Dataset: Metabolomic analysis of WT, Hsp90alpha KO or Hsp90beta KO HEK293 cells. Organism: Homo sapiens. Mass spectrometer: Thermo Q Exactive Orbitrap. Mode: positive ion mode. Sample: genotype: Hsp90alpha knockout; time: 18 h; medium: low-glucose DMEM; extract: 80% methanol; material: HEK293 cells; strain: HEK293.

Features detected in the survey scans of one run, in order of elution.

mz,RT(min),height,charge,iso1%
174.086,11.63,4.6e4,-,-
631.128,11.65,1.5e5,1,24
323.109,11.65,1.2e5,-,-
319.161,11.65,1.1e5,-,-
192.096,11.65,1.1e5,-,-
187.079,11.65,8.8e4,-,-
133.105,11.65,8.0e4,-,-
206.048,11.65,7.4e4,-,-
199.044,11.65,7.3e4,-,-
186.185,11.65,4.8e4,-,-
263.146,11.65,4.0e4,-,-
207.159,11.65,3.9e4,-,-
609.146,11.67,3.5e5,1,25
507.111,11.67,3.2e5,1,20
168.065,11.67,2.6e5,-,-
603.119,11.67,2.1e5,-,-
625.101,11.67,2.0e5,-,-
337.123,11.67,1.8e5,-,-
455.136,11.67,1.3e5,-,-
212.113,11.67,1.3e5,-,-
207.097,11.67,1.1e5,-,-
410.140,11.67,1.0e5,-,-
203.053,11.67,1.0e5,-,-
207.088,11.67,7.4e4,-,-
244.079,11.67,7.2e4,-,-
322.070,11.67,7.2e4,-,-
222.144,11.67,6.8e4,-,-
97.040,11.67,6.5e4,-,-
168.123,11.67,6.5e4,-,-
155.081,11.67,6.3e4,-,-
156.113,11.67,5.8e4,-,-
198.097,11.67,5.6e4,-,-
505.142,11.67,5.4e4,-,-
157.074,11.67,4.8e4,-,-
750.171,11.67,3.9e4,-,-
156.138,11.67,3.3e4,-,-
164.055,11.69,3.0e5,-,-
263.087,11.69,2.3e5,1,20
285.069,11.69,1.7e5,-,-
265.094,11.69,8.6e4,-,-
